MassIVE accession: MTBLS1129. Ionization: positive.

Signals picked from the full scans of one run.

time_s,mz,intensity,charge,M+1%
118,263.596,6.9e3,2,27
118,315.545,3.4e3,-,-
118,612.082,2.5e3,-,-
119,314.127,9.4e3,-,-
119,590.122,4.6e3,-,-
119,236.999,3.7e3,-,-
119,265.080,3.6e3,-,-
119,552.737,3.5e3,-,-
119,426.963,3.0e3,-,-
119,426.713,2.8e3,2,58
119,568.609,2.7e3,3,100
119,436.198,2.6e3,-,-
119,563.724,2.3e3,-,-
119,329.202,2.3e3,-,-
119,305.085,5.9e3,1,13
119,328.692,4.2e3,2,45
119,452.094,3.5e3,-,-
119,137.045,3.5e3,-,-
119,509.216,3.1e3,1,38
119,256.174,3.1e3,-,-
119,460.089,2.5e3,-,-
119,289.922,2.3e3,-,-
119,218.974,4.3e3,-,-
120,295.153,4.7e3,-,-
120,364.876,1.8e4,3,63
120,365.205,1.1e4,-,-
121,546.804,3.5e3,-,-
121,188.921,1.2e4,-,-
121,88.022,9.9e3,-,-
121,77.039,8.6e3,-,-
121,259.992,8.0e3,-,-
121,231.908,7.8e3,-,-
121,100.111,7.1e3,-,-
121,368.847,5.7e3,-,-
121,216.951,4.5e3,-,-
121,381.046,3.9e3,-,-
121,361.870,2.9e3,-,-
121,122.094,2.6e3,-,-
121,272.933,6.8e3,-,-
121,279.092,6.2e3,-,-
121,147.035,2.9e3,-,-
121,216.086,2.5e3,-,-
122,326.144,4.3e3,-,-
122,342.061,2.7e3,-,-
122,256.954,2.5e3,-,-
122,348.104,1.0e4,1,14
122,257.975,6.6e3,-,-
122,390.185,2.5e3,1,26
123,472.239,1.4e4,1,22
123,236.070,7.9e3,-,-
123,247.128,5.0e3,-,-
123,255.598,3.6e3,-,-
123,112.006,3.2e3,-,-
123,137.045,2.8e3,-,-
123,376.170,2.7e3,-,-
124,272.936,6.2e3,-,-
124,311.123,2.5e3,-,-
124,295.128,4.5e3,-,-
124,339.068,3.3e3,-,-
124,202.014,5.5e3,-,-
124,572.767,2.6e3,-,-
125,360.204,5.0e3,3,60
125,255.945,1.3e4,-,-
125,218.974,5.0e3,-,-
125,307.905,2.4e3,-,-
126,275.019,6.9e3,-,-
126,144.982,3.7e3,-,-
126,272.933,6.5e3,-,-
126,316.185,2.5e3,1,32
126,172.956,2.5e3,-,-
127,220.117,1.2e4,-,-
127,195.122,1.1e4,-,-
127,217.369,5.5e3,-,-
127,117.040,4.3e3,-,-
127,173.929,3.1e3,-,-
127,201.130,2.7e3,-,-
127,282.903,2.4e3,-,-
127,233.077,8.3e3,-,-
127,257.979,6.1e3,-,-
128,231.141,1.3e4,-,-
128,262.130,1.0e4,-,-
128,252.071,1.4e4,-,-
129,424.192,2.8e3,2,47
129,272.936,6.5e3,-,-
129,70.013,5.2e3,-,-
129,201.123,3.4e3,-,-
129,145.007,2.4e3,-,-
130,139.987,4.7e3,-,-
130,220.023,3.0e3,-,-
130,195.960,3.0e3,-,-
130,236.070,6.8e3,-,-
130,126.990,5.0e3,-,-
130,274.965,3.4e3,-,-
130,147.033,3.1e3,-,-
130,89.507,3.1e3,-,-
130,157.083,2.9e3,-,-
130,272.933,7.0e3,-,-
130,230.889,2.3e3,-,-
131,169.976,2.5e3,-,-
131,145.003,2.5e3,-,-
